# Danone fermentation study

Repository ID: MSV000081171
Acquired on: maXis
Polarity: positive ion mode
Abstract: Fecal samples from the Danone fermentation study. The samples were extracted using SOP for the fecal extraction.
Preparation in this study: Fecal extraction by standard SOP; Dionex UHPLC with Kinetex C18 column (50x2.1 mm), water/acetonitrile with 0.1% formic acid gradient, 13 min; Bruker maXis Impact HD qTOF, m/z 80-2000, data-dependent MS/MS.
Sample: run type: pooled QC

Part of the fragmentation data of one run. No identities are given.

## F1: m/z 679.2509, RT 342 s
mz: [166.9973,277.0716,285.0719,337.1035,337.1988,338.1053,359.1553,359.2570,365.0981,365.1378,366.1380,367.1442,394.9745,454.8284,469.0615,610.1926,613.4398,629.8893]
int: [2,2,2,65,2,9,2,2,8,100,19,3,2,3,2,3,2,3]

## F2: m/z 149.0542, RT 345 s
mz: [105.0320,130.0852,131.9298]
int: [100,10,11]

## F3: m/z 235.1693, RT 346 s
mz: [105.0335,157.0343,163.0767,176.9940,178.9872,179.1014,182.0346,190.9092,190.9618,200.0975,206.0936,212.0080,212.1425,227.1474,235.1713]
int: [8,4,3,2,3,12,4,3,4,4,4,4,6,5,100]

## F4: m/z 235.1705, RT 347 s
mz: [105.0350,114.0890,117.9947,154.9427,163.0794,169.0044,170.8802,171.9204,173.1995,177.0115,179.1021,180.9088,181.0653,209.9128,212.7713,219.1412,231.9328,235.1718]
int: [8,4,4,9,6,5,6,5,5,7,10,7,6,4,6,7,4,100]

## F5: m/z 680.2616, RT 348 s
mz: [106.9489,208.1527,213.0233,243.0965,337.1025,338.0154,338.1068,365.0803,365.1373,366.1431,367.1453,367.2188,473.2535,498.7628,535.0351,545.0343,638.5168,643.4851]
int: [2,3,2,4,57,2,14,2,100,31,7,2,3,3,3,2,3,4]

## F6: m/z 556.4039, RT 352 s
mz: [142.9532,197.0387,216.8889,217.0835,242.2852,243.2892,243.8952,286.9027,300.8838,337.1044,338.1028,365.1384,398.7980,437.2441,453.5182,476.8524,494.5264,554.2202]
int: [9,7,12,7,100,9,11,6,8,55,10,10,7,7,7,12,9,8]

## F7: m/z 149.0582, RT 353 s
mz: [95.0491,105.0336,149.0589]
int: [5,48,100]

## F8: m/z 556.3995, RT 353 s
mz: [77.0609,221.1505,228.9828,242.2829,243.2886,247.1724,262.9046,268.0725,337.1015,338.1025,373.2205,478.2289,478.9744,496.7267,502.1715,513.1185,524.4893,553.9347]
int: [8,6,5,100,32,5,4,4,10,4,8,5,5,4,5,5,7,5]

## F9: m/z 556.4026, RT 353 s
mz: [170.0752,197.0113,215.0168,239.1255,241.1070,242.2511,242.2852,243.2845,246.9198,284.8789,312.9291,337.1090,373.1088,442.9412,453.7197,454.9006,475.0933,510.0168]
int: [5,5,5,8,5,5,100,35,4,7,5,14,4,7,6,6,5,7]

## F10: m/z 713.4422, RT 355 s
mz: [156.0375,170.0947,214.1156,287.1459,303.1496,322.8799,337.0974,386.9510,402.7502,408.0373,439.0684,451.0603,478.7755,524.9442,572.9951,632.6138,710.4943,713.4468]
int: [4,5,4,4,5,4,9,4,5,6,4,5,5,4,3,4,3,100]

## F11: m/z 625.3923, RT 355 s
mz: [84.0161,199.0984,215.0858,311.2578,337.1057,365.1290,416.9874,450.0811,466.2519,472.1270,520.7550,527.1319,564.3066,610.7100,611.4850,622.0187,623.0344,625.3937]
int: [3,5,3,3,5,7,3,3,3,3,4,3,4,3,3,10,3,100]

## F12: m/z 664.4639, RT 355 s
mz: [121.0644,143.0342,149.0597,165.0999,233.1918,277.2184,335.0122,337.1081,372.2500,403.8633,450.4468,467.0157,494.8949,534.0695,566.0556,570.9973,647.4448,664.4620]
int: [33,27,27,35,38,53,25,50,36,25,26,29,31,36,30,26,34,100]

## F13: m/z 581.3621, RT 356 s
mz: [155.0580,164.9135,212.8652,225.1092,242.2852,292.9126,296.8836,308.8711,337.1130,388.8182,457.1572,480.0772,483.2165,484.8837,514.0286,543.7462,578.4144,581.3649]
int: [4,3,4,3,21,3,3,4,7,3,3,6,4,3,4,3,4,100]

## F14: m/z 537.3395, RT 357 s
mz: [167.9938,185.0763,203.9799,243.0452,252.9664,255.2340,276.9913,283.2909,334.0984,337.1036,377.0914,431.1667,435.0840,474.0087,504.5493,525.3058,525.9666,537.3408]
int: [6,7,6,6,7,5,6,5,6,8,6,5,8,8,5,9,5,100]

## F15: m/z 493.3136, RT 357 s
mz: [105.0309,136.0079,140.9308,213.9591,214.9683,220.0356,276.9936,284.2506,298.8265,312.8966,329.0683,348.8725,361.0472,382.9424,424.9073,451.0687,473.3328,493.3147]
int: [6,8,6,5,6,8,6,13,8,7,8,7,8,11,9,9,9,100]

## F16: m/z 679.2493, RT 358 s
mz: [194.9146,234.9266,312.1828,335.0775,337.1062,338.1093,339.1053,344.2780,354.6818,364.8713,365.0754,365.1365,366.1353,367.0741,367.1405,398.8615,498.8418,589.0174]
int: [2,2,2,2,51,15,4,3,2,3,3,100,17,2,4,3,2,2]

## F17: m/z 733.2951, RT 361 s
mz: [119.0870,149.0097,186.9133,227.9876,248.9893,337.1095,374.8189,402.7575,407.0527,419.1380,419.1821,420.1412,420.1847,421.2338,439.9385,467.0604,696.0912,730.5535]
int: [6,7,6,11,6,25,7,8,6,8,100,6,27,56,7,6,7,7]

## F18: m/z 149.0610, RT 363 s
mz: [105.0349,115.3646,149.0594]
int: [24,4,100]

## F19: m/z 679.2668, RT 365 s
mz: [198.0378,252.1288,278.8762,337.1054,338.1086,352.8729,365.0475,365.0787,365.1346,366.1375,367.1416,388.8398,404.8128,419.0160,420.2051,481.2048,630.5366,677.4027]
int: [4,2,7,61,21,3,5,7,100,30,7,3,4,3,3,2,2,6]

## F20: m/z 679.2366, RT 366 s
mz: [121.0578,278.9846,326.9466,337.1045,338.1128,361.6622,363.7253,365.1372,366.1429,389.0423,453.7907,462.0410,475.0570,491.0342,610.9578,621.3000,637.2410,677.4125]
int: [3,3,3,56,16,3,6,100,26,3,3,6,4,3,4,3,3,10]

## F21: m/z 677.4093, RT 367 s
mz: [97.0459,143.9685,186.0435,302.0416,320.8271,336.1236,337.0226,337.1033,338.1067,345.9477,365.1357,366.1371,399.1587,404.8200,469.0562,479.0688,588.0772,677.4095]
int: [2,4,2,2,2,3,2,38,9,3,100,27,3,3,3,3,2,35]

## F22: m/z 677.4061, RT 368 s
mz: [163.0787,164.9307,199.1547,201.1430,225.9133,243.0997,250.8567,262.9067,337.1082,338.1023,365.0680,365.1362,366.1367,368.1456,525.7635,631.4240,632.4089,677.4077]
int: [4,7,4,4,4,4,4,7,42,8,5,100,15,5,8,12,5,67]

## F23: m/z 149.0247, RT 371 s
mz: [95.0488,105.0333,106.0436,121.0270,149.0243]
int: [4,54,7,12,100]

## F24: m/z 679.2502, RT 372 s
mz: [214.0529,248.9984,281.0147,304.9925,337.0617,337.1042,338.1045,364.0948,365.0909,365.1364,366.0854,366.1402,367.1446,451.0413,469.1895,483.1184,485.7855,677.4163]
int: [2,2,3,3,5,65,19,3,5,100,3,16,4,4,2,3,2,11]

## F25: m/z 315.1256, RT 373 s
mz: [77.0330,105.0327,106.0369,149.0596,150.0632,171.1394,205.0876,225.9442,240.9724,255.0334,258.9931,270.9380,272.9486]
int: [2,14,1,100,15,1,1,1,1,1,1,1,1]

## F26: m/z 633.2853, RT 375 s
mz: [225.0452,236.8826,264.0028,301.1224,316.8224,319.2312,337.1037,338.1099,339.1252,365.1383,382.9133,413.0924,451.0469,463.1755,508.0542,535.1815,572.9033,574.9380]
int: [9,7,13,9,6,6,100,31,8,9,6,6,11,6,7,10,7,6]

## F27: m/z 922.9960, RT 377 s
mz: [169.9282,229.9208,245.9454,250.9136,259.9391,319.9327,321.9272,327.8401,337.1087,453.9476,543.9533,545.9612,565.9603,675.9895,677.9755,726.2814,789.9903,808.0063]
int: [9,10,15,22,14,15,44,15,16,10,11,14,30,13,65,10,100,10]

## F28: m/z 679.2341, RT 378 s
mz: [163.0772,239.9920,250.8445,314.8891,337.1046,338.1067,345.9920,363.9620,365.1364,366.1403,367.1390,389.2104,401.1192,451.0661,498.8331,636.0401,652.0876,677.4078]
int: [3,3,4,3,75,12,3,3,100,20,8,3,3,5,3,3,3,12]

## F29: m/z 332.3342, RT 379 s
mz: [91.0520,131.9939,149.0591,150.0638,151.0917,164.9297,172.9524,210.9057,234.9447,235.9985,240.2737,241.2806,264.1604,268.8877,282.0890,301.8956,330.0777,332.3349]
int: [4,6,100,20,4,5,4,4,5,6,10,5,3,7,5,9,3,29]

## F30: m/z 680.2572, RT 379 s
mz: [94.1017,150.9419,173.0107,226.9118,239.0751,336.1181,337.0548,337.1060,338.1078,339.1160,364.8491,365.1349,366.1422,367.1417,451.0251,485.1010,677.4161,678.4015]
int: [2,2,2,2,2,2,3,34,7,2,2,100,24,3,2,3,6,4]

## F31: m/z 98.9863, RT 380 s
mz: [98.5148,98.9843]
int: [12,100]

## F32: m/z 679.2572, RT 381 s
mz: [272.0235,284.8709,309.9109,337.1022,338.1067,344.9744,346.3852,349.0081,361.1719,365.1367,366.1425,367.1536,469.0506,527.1893,539.0164,579.0591,618.5892,677.4109]
int: [3,3,3,79,9,3,4,3,3,100,23,3,3,3,3,3,3,11]

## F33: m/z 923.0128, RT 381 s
mz: [245.9364,246.9256,247.9264,250.9159,321.8492,321.9268,453.9669,472.0661,543.9595,545.9492,563.9613,565.9739,657.9755,677.9894,789.9936,791.0385,921.4600,923.0182]
int: [7,9,21,8,7,12,10,6,7,14,7,11,6,23,45,7,8,100]

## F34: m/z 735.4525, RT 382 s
mz: [87.0450,89.0600,133.0878,195.1140,265.1681,324.8384,338.0975,368.9702,378.3019,474.9922,496.8031,631.0316,631.2817,689.4290,694.7551,702.0175,732.5459,735.4542]
int: [11,18,14,12,13,17,11,11,13,11,11,15,11,17,13,11,37,100]

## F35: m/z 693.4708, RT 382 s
mz: [198.0206,239.1433,283.0253,308.8431,337.1144,342.8385,365.1426,382.0083,382.8540,441.3039,465.9551,498.0458,512.3441,521.5253,522.5152,617.0785,682.0049,693.4794]
int: [12,8,8,7,11,7,16,9,8,10,8,8,11,8,15,9,14,100]

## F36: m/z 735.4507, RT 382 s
mz: [87.0447,154.9409,237.1517,267.0474,314.1694,337.1013,380.1155,410.8267,442.7739,479.0888,547.2823,574.7473,615.1298,652.2910,689.4507,732.5022,733.8398,735.4547]
int: [4,6,4,4,7,6,6,5,6,5,5,5,5,8,12,8,5,100]

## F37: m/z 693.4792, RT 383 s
mz: [133.0865,142.9473,155.0148,164.9270,279.1505,314.2654,337.1061,338.0795,358.2046,359.1830,400.9927,402.8291,451.0086,451.0528,538.1483,599.2805,649.1735,693.4709]
int: [9,8,8,26,9,9,7,7,13,8,8,10,9,10,8,10,9,100]

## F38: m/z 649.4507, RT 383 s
mz: [183.9831,199.0508,266.9595,323.2277,334.1159,336.1272,337.0625,337.1044,338.0505,338.1053,339.1095,366.8122,451.0421,469.0612,496.4133,553.0167,647.4200,649.4520]
int: [2,1,2,2,1,2,4,100,2,15,3,2,3,3,2,2,2,32]

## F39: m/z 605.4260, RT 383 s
mz: [234.0915,293.1693,309.0037,312.2971,337.1015,365.1479,376.2419,383.0320,396.9814,401.9463,425.1388,451.0505,543.7905,557.3781,601.4779,602.3923,603.4017,605.4274]
int: [3,4,3,3,4,4,3,4,3,4,4,3,3,3,3,3,4,100]

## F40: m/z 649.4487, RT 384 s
mz: [149.0605,149.1345,154.9389,221.1993,288.8597,336.1051,336.8971,336.9619,337.1057,338.1088,339.1126,347.0267,349.0815,451.0476,452.0471,453.0119,469.0710,649.4509]
int: [2,2,2,1,1,2,2,1,100,13,2,1,1,4,2,1,2,23]

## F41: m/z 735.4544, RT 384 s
mz: [322.1392,365.1168,388.8251,394.8438,419.2163,421.2753,460.7781,497.8398,498.8008,512.4653,547.3224,561.2617,575.3590,685.9930,689.4044,689.4492,732.4999,735.4466]
int: [6,6,8,8,7,9,6,7,9,11,6,8,6,6,10,19,8,100]

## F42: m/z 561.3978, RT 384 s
mz: [199.0001,213.9243,236.9675,243.0260,247.1308,282.2780,325.1916,337.1006,339.2929,390.8453,451.0509,466.9746,492.0869,513.1557,521.1210,536.2034,558.4482,561.3974]
int: [3,3,3,3,3,2,3,4,2,3,3,3,3,4,2,2,3,100]

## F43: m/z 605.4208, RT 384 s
mz: [124.9963,136.9298,154.9866,223.8738,233.0714,298.9062,305.2072,319.1895,328.9320,337.1052,365.1319,368.8077,415.8225,437.2346,456.2452,478.8805,553.4815,605.4245]
int: [4,4,5,5,4,5,4,4,4,14,6,5,5,7,7,6,8,100]

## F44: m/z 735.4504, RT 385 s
mz: [142.9497,170.9449,189.1114,288.9100,322.8883,327.0176,336.9003,337.1050,338.1068,422.1895,459.2593,574.9868,631.4204,668.9687,676.9792,690.4557,733.4976,735.4516]
int: [9,7,9,9,9,7,8,15,9,8,11,8,8,8,9,13,8,100]

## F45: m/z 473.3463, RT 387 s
mz: [160.9911,175.1088,187.0451,192.8837,230.9682,267.1140,296.8861,350.8594,371.1728,397.1905,398.8459,406.8478,433.3017,473.3462]
int: [8,7,12,9,7,8,7,7,10,7,7,8,5,100]

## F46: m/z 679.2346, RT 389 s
mz: [149.0598,228.9782,241.1386,307.1653,330.9267,337.1024,338.1089,364.0833,365.1357,366.1415,372.8746,411.9242,480.0277,488.9403,532.3242,569.1431,573.0165,677.4143]
int: [3,4,2,3,3,54,14,3,100,32,3,3,4,3,3,3,3,11]

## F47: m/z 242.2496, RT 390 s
mz: [85.1011,116.1081,152.9877,154.9392,191.9180,200.2004,242.2500]
int: [15,16,13,13,13,28,100]

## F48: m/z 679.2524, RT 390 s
mz: [83.0717,164.9335,244.9001,266.8769,270.9346,280.9620,284.8919,293.1870,337.1052,337.1912,338.1088,365.0357,365.0663,365.1368,366.1386,367.1397,424.4489,677.4094]
int: [4,2,5,2,3,2,3,3,67,3,15,3,4,100,25,8,3,6]

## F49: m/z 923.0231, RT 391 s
mz: [185.9483,247.9321,248.9163,250.9142,291.9433,321.9296,337.1047,337.9338,339.9376,341.9412,453.9587,454.9397,543.9630,565.9623,677.9729,789.9859,790.9890,923.0128]
int: [8,12,13,13,8,21,11,9,10,10,15,13,15,19,31,59,11,100]

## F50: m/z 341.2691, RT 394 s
mz: [105.0328,145.0619,163.0752,164.0815,190.9629,193.0737,201.1537,211.2067,236.0170,247.2479,252.9225,269.3019,281.1032,317.0015,338.1029,339.1095,339.1475,341.2677]
int: [32,4,100,16,5,7,6,4,4,6,6,9,4,6,5,46,5,31]

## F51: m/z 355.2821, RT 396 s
mz: [111.1174,135.0813,225.1313,230.1416,234.0863,238.8959,274.9004,313.2846,315.2257,331.2980,332.2767,332.3039,339.3437,347.8417,355.2800]
int: [5,11,8,9,5,7,9,11,7,6,5,5,6,5,100]

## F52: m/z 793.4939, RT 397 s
mz: [87.0418,142.9446,176.9635,248.0921,266.8736,337.1040,380.8547,382.8653,425.7888,498.7837,599.0447,707.0895,731.9126,747.4813,748.4799,789.5463,790.5477,793.4937]
int: [5,5,7,6,11,7,7,11,5,5,5,6,5,5,9,11,6,100]

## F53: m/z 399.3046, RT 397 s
mz: [81.0677,153.1647,183.0516,249.1253,309.2790,313.1787,321.3282,333.1682,337.0851,337.1180,339.6656,342.1758,352.1707,357.9492,386.3687,399.3084]
int: [6,10,6,7,5,11,8,7,6,12,9,9,6,7,9,100]

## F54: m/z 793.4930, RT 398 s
mz: [262.9077,284.8830,314.2788,338.1043,382.8648,415.1508,468.1418,477.9793,562.5106,570.8433,689.4219,692.6817,695.0769,747.5025,749.4986,750.8926,789.5438,793.4954]
int: [4,5,4,4,4,4,4,4,5,5,4,5,5,9,5,4,7,100]

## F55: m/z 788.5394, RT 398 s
mz: [87.0447,160.9623,163.0752,164.9301,175.1355,296.8802,329.1956,337.1097,445.2322,446.7811,496.8044,677.4144,689.4606,690.1645,708.1109,712.6141,747.4854,788.5283]
int: [22,25,25,25,24,32,23,71,33,25,23,28,25,24,23,24,31,100]

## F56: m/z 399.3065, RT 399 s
mz: [142.9477,151.1451,156.9422,178.9627,195.1807,239.2512,263.8310,277.0929,292.9116,296.8445,298.8937,348.1024,358.7913,397.2875,399.3088]
int: [5,6,6,6,5,6,5,7,5,7,4,8,5,13,100]

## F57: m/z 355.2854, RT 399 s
mz: [93.0417,111.1135,113.0149,118.9194,141.1118,142.9495,230.1242,274.1010,297.1244,299.0198,312.2849,319.2200,326.8590,331.2983,337.2635,338.3385]
int: [45,30,34,28,36,66,34,47,27,33,44,34,28,100,42,28]

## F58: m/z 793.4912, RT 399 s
mz: [89.0562,296.8818,323.1228,382.8733,396.7946,396.8839,399.0962,420.8016,559.2825,571.1175,584.8132,609.3089,674.9178,689.4437,747.4991,748.4672,790.5712,793.4968]
int: [7,8,6,7,10,7,7,9,7,6,6,9,7,6,19,10,14,100]

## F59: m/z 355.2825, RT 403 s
mz: [116.0556,147.0878,153.8096,230.1390,231.1494,233.0737,254.1510,256.1115,274.8853,295.1620,315.9303,331.3007,333.3128,338.3501,355.2807]
int: [6,7,4,16,4,5,7,4,6,4,3,7,4,6,100]

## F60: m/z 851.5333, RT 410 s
mz: [215.9407,261.1845,277.3172,337.0305,337.1096,420.7351,424.7707,436.0982,473.2761,485.7680,543.9575,681.6819,753.2824,805.5533,807.5345,807.9923,847.5917,851.5378]
int: [5,5,5,5,15,6,5,6,7,6,5,5,5,7,6,8,6,100]

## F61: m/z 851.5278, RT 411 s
mz: [87.0415,164.9342,312.9389,322.1702,420.7074,456.0215,550.0681,551.8859,578.9512,625.7853,690.4421,747.4838,748.4516,805.5184,806.5161,807.9962,848.8825,851.5332]
int: [5,6,5,4,6,5,6,5,4,4,6,9,6,16,7,6,4,100]

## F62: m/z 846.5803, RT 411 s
mz: [87.0431,88.0473,164.0038,164.9317,336.9666,337.1166,338.1375,376.8606,421.0683,452.7778,491.1983,693.9852,724.9671,766.8549,784.9412,805.5312,807.9963,846.5826]
int: [39,23,24,16,18,17,18,16,22,24,20,24,21,16,17,69,50,100]

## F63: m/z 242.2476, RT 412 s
mz: [85.1008,107.0919,142.9485,152.1298,156.0949,166.0231,202.9654,226.1810,228.0441,232.9839,242.2501]
int: [5,3,6,4,3,3,4,3,3,2,100]

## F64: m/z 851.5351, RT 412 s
mz: [87.0432,88.0444,185.0803,213.1097,241.1023,284.1690,413.1094,457.0518,543.9677,599.1368,609.3411,656.8968,666.5029,805.5416,805.5839,807.9984,847.5883,851.5372]
int: [4,4,4,4,5,4,4,4,5,4,4,4,4,6,5,5,5,100]

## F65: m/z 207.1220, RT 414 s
mz: [83.0601,105.0231,124.0850,148.0852,149.0540,165.1132,165.9833,166.0956,174.1082,184.0974,200.9479,207.1256]
int: [9,10,18,23,5,80,4,11,8,8,7,100]

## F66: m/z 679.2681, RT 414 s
mz: [268.0739,284.8760,337.1062,338.1028,339.1216,365.1368,366.0490,366.1369,367.1035,367.1506,382.8698,451.0442,485.0892,500.9317,546.6695,635.7970,648.9352,677.4266]
int: [2,3,71,3,2,100,2,18,3,3,3,2,3,2,2,3,3,3]

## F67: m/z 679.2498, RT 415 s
mz: [128.0553,164.9319,215.1306,226.9640,251.7156,262.9020,301.8392,311.2518,313.2268,337.1031,338.1089,339.1123,365.0661,365.1368,366.1402,367.1396,675.3830,677.4147]
int: [2,2,2,2,2,2,2,2,2,35,15,3,3,100,25,2,2,2]

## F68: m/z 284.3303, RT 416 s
mz: [83.0206,83.0720,137.0601,157.1277,164.9316,174.9123,177.1714,215.0862,221.0324,265.2138,269.2419,284.3309]
int: [5,5,5,8,6,7,10,8,6,8,8,100]

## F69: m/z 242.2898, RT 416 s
mz: [85.1022,133.9762,142.9490,152.8511,200.2004,208.0204,212.9321,214.9417,238.0111]
int: [55,18,100,20,22,33,26,26,18]

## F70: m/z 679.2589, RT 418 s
mz: [136.9157,243.1181,262.9140,270.8513,304.8585,336.1210,336.8516,337.0220,337.1052,338.1012,365.1385,365.2337,366.1468,367.1476,369.0587,485.0923,560.9935,677.4368]
int: [2,3,2,2,2,2,2,2,35,7,100,2,14,2,2,3,2,3]

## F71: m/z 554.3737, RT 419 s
mz: [117.0924,142.9439,177.1249,186.1216,198.9126,215.1344,219.0573,273.1820,302.2186,337.0660,337.1099,338.1079,357.9829,389.2395,524.3328,528.3403,543.8873,554.3699]
int: [8,12,10,10,9,9,11,12,15,12,37,16,9,8,8,10,15,100]

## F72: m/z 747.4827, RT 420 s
mz: [142.9456,164.0056,187.0677,231.1235,300.1347,309.2436,337.1080,364.8015,380.8299,380.9916,452.9619,479.2001,505.7869,664.3176,701.4957,703.4750,725.0231,747.4894]
int: [14,8,9,8,10,8,7,8,7,7,8,10,11,7,7,7,7,100]

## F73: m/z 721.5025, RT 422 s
mz: [87.0429,99.0382,200.1236,233.1566,240.1039,273.1645,288.8612,322.8680,337.0979,370.2546,408.2678,462.7451,631.0304,640.8778,681.0271,719.4357,719.4877,721.5076]
int: [7,11,10,9,8,11,6,8,13,8,6,7,6,6,6,9,6,100]

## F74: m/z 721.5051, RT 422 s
mz: [115.0660,184.0713,215.1747,247.1717,284.8857,340.7765,362.8723,379.1523,382.8539,410.8711,473.9824,476.7119,549.5433,622.7953,684.9083,718.4170,719.9079,721.5085]
int: [6,5,9,7,7,8,5,5,5,13,6,5,9,6,6,7,6,100]
